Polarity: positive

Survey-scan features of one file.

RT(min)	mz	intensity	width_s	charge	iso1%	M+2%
7.58	187.148	4.9e3	3	-	-	-
7.58	137.133	4.8e3	4	-	-	-
7.58	243.210	4.6e3	3	-	-	-
7.58	307.666	4.6e3	2	-	-	-
7.58	173.131	4.5e3	3	-	-	-
7.58	599.500	4.4e3	13	-	-	-
7.58	213.163	4.3e3	3	-	-	-
7.58	747.607	4.0e3	3	-	-	-
7.58	205.193	3.8e3	3	-	-	-
7.58	445.338	3.5e3	2	-	-	-
7.58	828.550	3.5e3	4	-	-	-
7.59	207.138	2.5e4	3	1	15	-
7.59	804.548	1.8e4	3	1	38	-
7.59	217.158	1.3e4	2	-	-	-
7.59	813.681	1.0e4	33	1	49	-
7.59	249.185	1.0e4	3	-	-	-
7.59	209.152	8.2e3	4	-	-	-
7.59	135.117	8.1e3	4	-	-	-
7.59	91.054	6.5e3	3	-	-	-
7.59	129.068	5.9e3	3	-	-	-
7.59	757.539	5.9e3	4	-	-	-
7.59	271.282	5.8e3	3	-	-	-
7.59	151.148	5.6e3	3	-	-	-
7.59	774.607	5.6e3	6	1	28	-
7.59	421.268	5.4e3	17	-	-	-
7.59	358.161	4.7e3	5	-	-	-
7.59	157.100	4.3e3	3	-	-	-
7.59	702.540	4.2e3	27	-	-	-
7.59	241.194	4.1e3	2	-	-	-
7.59	546.351	3.7e3	2	-	-	-
7.59	443.251	3.5e3	7	-	-	-
7.59	778.550	3.5e3	5	-	-	-
7.59	806.563	2.6e4	4	-	-	-
7.59	787.600	2.5e4	36	-	-	-
7.59	756.550	2.3e4	3	-	-	-
7.59	675.432	1.2e4	3	1	38	-
7.59	835.659	1.0e4	4	-	-	-
7.59	766.568	8.9e3	3	-	-	-
7.59	121.100	6.8e3	4	-	-	-
7.59	816.582	5.8e3	3	1	37	-
7.59	876.569	5.0e3	3	1	43	53
7.59	666.482	4.8e3	4	-	-	-
7.59	740.559	4.6e3	1	-	-	-
7.59	181.123	4.0e3	3	-	-	-
7.59	465.235	3.9e3	3	-	-	-
7.59	559.390	3.9e3	3	-	-	-
7.60	502.327	1.7e4	3	1	28	-
7.60	365.164	7.7e3	3	-	-	-
7.60	744.571	6.2e3	6	-	-	-
7.60	850.548	5.9e3	3	-	-	-
7.60	770.607	4.0e3	3	-	-	-
7.60	802.536	3.5e3	2	-	-	-
7.60	524.306	3.3e3	2	-	-	-
7.60	417.198	8.7e3	3	1	23	-
7.60	489.360	7.1e3	20	-	-	-
7.62	425.287	1.4e4	3	1	23	-
7.62	218.151	4.0e3	10	-	-	-
7.62	428.321	3.9e3	3	-	-	-
7.63	149.082	4.7e3	3	-	-	-
7.63	133.063	4.1e3	3	-	-	-
7.64	460.273	3.2e3	3	-	-	-
7.65	174.127	4.5e3	3	-	-	-
7.65	369.210	1.1e4	2	1	21	-
7.65	385.178	3.5e3	5	-	-	-
7.66	387.181	1.7e4	4	1	23	30
7.66	751.407	4.3e3	3	-	-	-
7.67	443.212	4.9e3	1	-	-	-
7.67	546.484	9.0e3	4	1	40	-
7.67	574.379	5.6e3	3	-	-	-
7.67	506.358	5.6e3	5	-	-	-
7.67	535.393	4.0e3	5	-	-	-
7.67	232.113	3.4e3	5	-	-	-
7.68	752.553	1.5e4	3	-	-	-
7.68	762.602	7.2e3	44	-	-	-
7.68	732.552	7.1e3	24	-	-	-
7.68	259.242	5.7e3	3	-	-	-
7.68	759.599	4.5e3	3	-	-	-
7.68	718.572	4.4e3	10	1	51	43
7.68	689.400	4.3e3	3	-	-	-
7.68	431.267	3.2e3	4	-	-	-
7.68	393.200	1.7e4	4	1	18	-
7.68	112.999	1.7e4	7	-	-	-
7.68	796.588	1.6e4	4	-	-	-
7.68	175.147	1.5e4	3	1	14	-
7.68	161.131	1.4e4	3	-	-	-
7.68	746.595	1.4e4	43	1	33	-
7.68	189.163	1.3e4	3	-	-	-
7.68	789.619	1.3e4	37	-	-	-
7.68	734.566	1.3e4	35	-	-	-
7.68	790.559	1.2e4	4	1	38	35
7.68	179.141	1.1e4	3	-	-	-
7.68	740.553	1.1e4	4	-	-	-
7.68	193.158	1.1e4	3	-	-	-
7.68	207.172	1.0e4	3	1	21	-
7.68	149.132	1.0e4	3	-	-	-
7.68	163.147	9.9e3	3	-	-	-
7.68	184.073	9.7e3	48	-	-	-
7.68	407.459	9.6e3	4	-	-	-
7.68	344.243	9.5e3	3	-	-	-
7.68	147.116	9.5e3	3	-	-	-
7.68	133.100	9.3e3	3	-	-	-
7.68	221.227	8.5e3	3	-	-	-
7.68	565.312	8.1e3	10	1	33	-
7.68	666.481	8.0e3	3	-	-	-
7.68	343.285	7.8e3	20	2	53	-
7.68	360.220	7.7e3	4	-	-	-
7.68	731.600	7.5e3	33	-	-	-
7.68	135.116	7.2e3	3	-	-	-
7.68	543.481	7.0e3	3	1	37	-
7.68	774.535	6.8e3	3	-	-	-
7.68	119.085	6.8e3	4	-	-	-
7.68	782.845	6.6e3	2	-	-	-
7.68	165.125	6.5e3	4	-	-	-
7.68	105.069	6.3e3	3	-	-	-
7.68	739.567	5.9e3	3	-	-	-
7.68	303.217	5.9e3	3	1	34	-
7.68	91.054	5.3e3	3	-	-	-
7.68	121.100	5.2e3	3	-	-	-
7.68	625.518	5.1e3	6	1	38	-
7.68	181.158	4.8e3	3	-	-	-
7.68	735.582	4.5e3	19	-	-	-
7.68	640.389	4.5e3	3	-	-	-
7.68	575.505	4.4e3	6	-	-	-
7.68	793.542	4.4e3	3	-	-	-
7.68	219.210	4.4e3	5	-	-	-
7.68	775.359	4.1e3	3	-	-	-
7.68	95.085	4.1e3	3	-	-	-
7.68	334.167	4.1e3	4	-	-	-
7.68	167.142	3.9e3	3	-	-	-
7.68	803.516	3.4e3	4	-	-	-
7.68	455.248	3.3e3	8	-	-	-
7.68	151.112	3.3e3	3	-	-	-
7.68	561.484	3.3e3	2	-	-	-
7.68	345.241	3.3e3	3	-	-	-
7.69	835.658	2.4e4	3	1	49	19
7.69	463.214	2.0e4	4	1	19	-
7.69	753.577	1.9e4	3	-	-	-
7.69	794.595	1.6e4	4	-	-	-
7.69	393.196	1.6e4	4	1	20	-
7.69	341.303	1.5e4	13	1	23	-
7.69	707.374	1.4e4	3	-	-	-
7.69	437.195	1.4e4	5	1	25	-
7.69	583.324	1.3e4	8	1	30	-
7.69	639.388	1.3e4	3	1	32	45
7.69	816.581	1.1e4	4	1	33	-
7.69	605.204	1.0e4	3	1	24	-
7.69	876.568	8.5e3	4	1	45	-
7.69	802.536	8.4e3	3	-	-	-
7.69	741.531	8.1e3	4	1	72	-
7.69	221.224	7.7e3	3	-	-	-
7.69	818.597	7.7e3	4	1	27	-
7.69	465.232	7.3e3	3	-	-	-
7.69	341.161	7.3e3	4	-	-	-
7.69	830.559	7.1e3	4	-	-	-
7.69	744.589	6.9e3	11	1	43	-
7.69	522.210	6.3e3	10	1	31	43
7.69	941.612	5.7e3	3	1	53	50
7.69	915.470	5.6e3	3	1	39	-
7.69	860.613	5.6e3	4	1	53	-
7.69	771.446	5.6e3	4	-	-	-
7.69	376.319	5.4e3	2	-	-	-
7.69	109.100	5.2e3	3	-	-	-
7.69	554.204	4.9e3	17	-	-	-
7.69	518.319	4.9e3	3	-	-	-
7.69	725.830	4.7e3	3	-	-	-
7.69	772.610	4.4e3	31	-	-	-
7.69	797.621	4.4e3	4	-	-	-
7.69	477.234	4.2e3	3	-	-	-
7.69	166.102	4.0e3	3	-	-	-
7.69	445.335	3.8e3	10	-	-	-
7.69	455.255	3.7e3	3	-	-	-
7.69	473.138	3.6e3	3	-	-	-
7.69	717.585	3.4e3	28	-	-	-
7.69	750.533	3.3e3	3	1	74	-
7.69	463.335	3.3e3	2	-	-	-
7.69	766.568	1.9e4	3	1	30	-
7.69	769.579	1.4e4	4	1	49	-
7.69	461.191	9.0e3	3	-	-	-
7.69	778.539	7.4e3	4	-	-	-
7.69	406.263	6.2e3	35	-	-	-
7.69	724.517	6.1e3	5	-	-	-
7.69	709.371	5.9e3	3	-	-	-
7.69	848.541	5.8e3	4	1	47	-
7.69	878.583	5.7e3	3	1	40	-
7.69	453.258	5.4e3	3	-	-	-
7.69	723.497	4.9e3	4	-	-	-
7.69	795.620	4.0e3	3	-	-	-
7.70	850.551	1.2e4	4	1	42	17
7.70	629.548	4.4e3	15	-	-	-
7.70	909.541	4.3e3	33	-	-	-
7.70	559.388	3.4e3	7	-	-	-
7.71	247.241	6.9e3	4	-	-	-
7.71	645.297	4.9e3	17	-	-	-
7.71	379.281	3.8e3	3	-	-	-
7.71	623.315	2.1e4	14	-	-	-
7.71	357.298	1.6e4	3	1	24	-
7.72	340.290	9.0e3	3	-	-	-
7.72	626.400	5.3e3	3	-	-	-
7.72	649.469	3.7e3	3	1	43	-
7.73	626.393	5.5e3	25	-	-	-
7.73	350.255	4.5e3	3	-	-	-
7.73	205.633	3.9e3	4	2	40	-
7.73	353.264	1.7e4	3	-	-	-
7.73	624.317	5.8e3	15	-	-	-
7.73	350.261	5.0e3	3	-	-	-
7.73	399.258	3.9e3	2	-	-	-
7.74	415.235	8.9e3	3	1	29	17
7.75	133.063	3.5e3	10	-	-	-
7.76	399.254	3.3e3	4	-	-	-
7.77	628.521	4.6e3	2	-	-	-
7.78	359.238	5.1e3	10	-	-	-
7.78	471.330	4.9e3	26	-	-	-
7.79	210.127	1.3e4	3	1	17	-
7.79	492.349	4.5e3	4	-	-	-
7.79	554.318	3.9e3	3	-	-	-
7.79	752.551	8.3e3	15	-	-	-
7.79	472.356	4.6e3	5	-	-	-
7.79	281.212	4.0e3	2	-	-	-
7.79	256.263	3.6e3	2	-	-	-
7.80	574.382	2.5e4	4	1	28	-
7.80	583.320	6.0e3	8	-	-	-
7.80	833.590	3.9e3	2	-	-	-
7.80	628.526	3.9e3	2	-	-	-
7.80	575.383	7.1e3	3	-	-	-
7.80	104.106	6.8e3	6	-	-	-
7.80	584.473	4.5e3	4	-	-	-
7.80	774.608	4.0e3	3	-	-	-
7.81	331.263	2.4e4	3	1	21	-
7.81	387.181	5.6e3	3	1	27	35
7.81	218.148	4.0e3	3	-	-	-
7.81	375.226	1.9e4	3	-	-	-
7.81	438.499	3.5e3	3	-	-	-
7.82	540.445	5.2e3	3	1	36	-
7.82	481.205	3.2e3	3	-	-	-
7.82	247.241	2.3e4	3	1	19	-
7.82	441.251	1.2e4	3	1	23	-
7.82	376.273	7.8e3	2	2	46	-
7.82	362.237	4.6e3	49	-	-	-
7.82	484.471	4.6e3	4	1	35	-
7.82	822.467	3.3e3	3	-	-	-
7.83	558.351	1.2e4	4	-	-	-
7.83	744.573	5.1e3	7	-	-	-
7.83	559.363	3.9e3	2	-	-	-
7.84	437.195	7.1e3	13	-	-	-
7.84	501.377	4.5e3	4	-	-	-
7.84	496.418	4.4e3	3	-	-	-
7.84	578.416	1.3e4	4	1	30	-
7.84	289.250	1.0e4	3	1	22	-
7.84	766.565	4.1e3	2	-	-	-
7.84	218.151	3.8e3	6	-	-	-
7.85	351.226	1.7e4	3	1	18	-
7.85	600.399	6.1e3	3	1	32	-
7.85	535.396	4.6e3	3	-	-	-
7.85	91.505	1.6e4	24	-	-	-
7.85	494.316	9.0e3	26	-	-	-
7.85	345.210	5.3e3	3	-	-	-
7.85	69.994	4.1e3	23	-	-	-
7.86	457.348	6.6e3	3	-	-	-
7.86	100.510	5.2e3	23	-	-	-
7.86	419.216	3.4e3	3	-	-	-
7.87	539.347	2.0e4	3	1	27	-
7.87	371.100	1.7e4	2	1	31	23
7.87	355.070	1.3e4	2	-	-	-
7.87	236.073	5.0e3	2	-	-	-
7.87	356.068	4.4e3	2	-	-	-
7.87	165.989	1.0e4	97	-	-	-
7.87	752.539	8.4e3	3	-	-	-
7.87	100.956	6.7e3	24	-	-	-
7.87	400.304	4.2e3	68	1	30	-
7.87	282.277	4.0e3	13	-	-	-
7.87	369.294	3.5e3	4	-	-	-
7.88	766.543	4.1e3	2	-	-	-
7.88	909.532	3.7e3	1	-	-	-
7.88	445.331	4.4e3	11	-	-	-
7.88	218.148	3.5e3	3	-	-	-
7.89	99.512	1.2e4	22	-	-	-
7.89	167.987	4.7e3	18	-	-	-
7.89	833.594	4.6e3	2	-	-	-
7.90	709.490	4.3e3	27	-	-	-
7.90	807.578	3.4e3	2	-	-	-
7.90	98.961	1.8e4	24	-	-	-
7.90	140.996	1.3e4	24	-	-	-
7.90	774.538	4.5e3	15	-	-	-
7.91	142.988	5.9e3	24	-	-	-
7.91	516.383	4.9e3	8	-	-	-
7.91	284.910	3.3e3	9	-	-	-
7.92	460.269	3.9e3	14	-	-	-
7.92	143.959	8.9e3	24	-	-	-
7.92	261.130	7.9e3	41	-	-	-
7.92	186.980	5.6e3	24	-	-	-
7.92	337.104	4.8e3	18	1	21	-
7.92	909.540	3.4e3	5	-	-	-
7.93	565.362	1.2e4	3	1	30	11
7.93	145.954	3.8e3	24	-	-	-
7.93	133.066	3.2e3	4	-	-	-
7.93	577.412	1.4e4	54	-	-	-
7.93	621.438	1.1e4	45	-	-	-
7.93	236.070	5.7e3	5	-	-	-
7.94	653.315	1.7e4	3	1	27	-
7.94	428.334	8.4e3	12	1	24	-
7.94	328.320	6.6e3	3	1	25	-
7.94	280.095	4.5e3	32	-	-	-
7.95	472.361	7.3e3	14	-	-	-
7.95	747.598	3.7e3	9	-	-	-
7.96	184.985	1.4e4	24	1	10	-
7.96	604.434	3.8e3	11	-	-	-
7.96	560.412	4.2e3	14	-	-	-
7.96	91.008	3.6e3	20	-	-	-
7.97	494.763	1.4e4	3	-	-	-
7.97	322.347	1.4e4	4	1	26	-
7.97	667.560	6.1e3	3	1	50	-
7.97	554.299	4.3e3	4	-	-	-
7.98	322.344	1.4e4	3	1	27	-
7.98	516.572	1.3e4	3	-	-	-
7.98	558.386	6.0e3	3	-	-	-
7.98	340.354	5.1e3	2	-	-	-
7.98	247.167	4.1e3	3	-	-	-
7.98	638.247	3.9e3	4	1	49	-
7.98	384.306	3.8e3	9	-	-	-
7.98	559.386	3.6e3	8	-	-	-
7.98	550.281	3.4e3	5	-	-	-
7.98	536.402	1.4e4	4	-	-	-
7.98	163.098	4.1e3	32	-	-	-
7.99	835.660	7.9e3	9	-	-	-
7.99	626.392	4.3e3	3	-	-	-
7.99	735.582	3.2e3	6	-	-	-
7.99	220.023	3.8e3	20	-	-	-
7.99	189.112	3.8e3	16	-	-	-
7.99	893.553	3.8e3	35	-	-	-
8.00	766.564	4.9e3	3	-	-	-
8.00	218.148	3.6e3	3	-	-	-
8.00	518.356	1.6e4	4	-	-	-
8.01	284.294	2.2e4	2	-	-	-
8.01	393.214	9.4e3	2	-	-	-
8.01	241.883	8.9e3	2	-	-	-
8.01	280.095	6.1e3	5	-	-	-
8.01	132.055	4.5e3	1	-	-	-
8.01	377.242	2.2e4	3	1	22	-
8.01	389.197	1.9e4	3	1	20	37
8.01	564.340	9.7e3	4	-	-	-
8.01	497.377	6.9e3	5	-	-	-
8.01	732.553	6.7e3	11	-	-	-
8.01	387.199	5.3e3	3	-	-	-
8.01	718.573	3.7e3	33	-	-	-
8.02	562.418	5.5e3	4	-	-	-
8.02	561.410	4.6e3	12	-	-	-
8.02	828.536	3.9e3	10	-	-	-
8.02	519.355	3.7e3	4	-	-	-
8.02	770.607	3.2e3	21	1	37	-
8.02	111.020	4.9e3	19	-	-	-
8.02	774.607	4.8e3	2	1	39	-
8.02	466.533	4.6e3	3	1	38	-
8.02	406.534	3.7e3	3	-	-	-
8.03	759.569	9.3e3	24	-	-	-
8.03	422.301	6.6e3	6	-	-	-
8.03	744.591	5.7e3	20	-	-	-
8.03	747.599	4.3e3	15	-	-	-
8.03	360.322	3.7e3	7	-	-	-
8.03	321.313	3.5e3	4	-	-	-
8.03	697.258	3.5e3	3	1	38	-
8.03	735.567	3.3e3	3	-	-	-
8.03	489.360	8.1e3	35	-	-	-
8.03	676.544	5.8e3	6	1	24	-
8.03	563.423	4.3e3	4	-	-	-
8.03	626.399	3.9e3	3	-	-	-
8.04	229.139	9.1e3	21	-	-	-
8.04	733.435	5.6e3	2	1	42	-
8.04	236.070	5.1e3	2	-	-	-
8.04	539.428	3.9e3	3	-	-	-
8.04	230.138	3.5e3	9	-	-	-
8.05	560.406	1.0e4	7	-	-	-
8.05	460.272	3.9e3	6	-	-	-
8.05	384.310	3.5e3	4	-	-	-
8.06	218.151	3.8e3	6	-	-	-
8.06	220.026	3.7e3	2	-	-	-
8.07	327.288	3.5e3	2	-	-	-
8.07	641.132	3.6e3	3	1	43	-
8.08	675.541	1.6e4	12	-	-	-
8.08	538.341	1.2e4	13	-	-	-
8.08	393.221	5.1e3	3	-	-	-
8.09	395.222	2.5e4	3	1	21	42
8.09	731.609	4.1e3	4	-	-	-
8.09	169.026	1.9e4	14	-	-	-
8.09	445.332	4.2e3	11	-	-	-
8.10	770.607	3.3e3	1	1	35	-
8.10	665.469	6.2e3	3	-	-	-
8.10	867.539	5.6e3	37	-	-	-
8.10	435.277	4.3e3	13	-	-	-
8.11	220.023	4.5e3	3	-	-	-
8.11	229.142	7.3e3	2	-	-	-
8.12	236.070	5.7e3	3	-	-	-
8.12	158.153	3.9e3	30	-	-	-
8.13	489.235	7.2e3	11	-	-	-
8.13	564.340	5.8e3	4	1	37	-
8.13	709.491	3.7e3	5	-	-	-
8.13	568.372	1.8e4	4	1	30	-
8.13	340.292	9.8e3	14	-	-	-
8.13	519.306	5.3e3	3	-	-	-
8.13	610.417	4.6e3	3	1	38	-
8.13	341.177	4.3e3	4	-	-	-
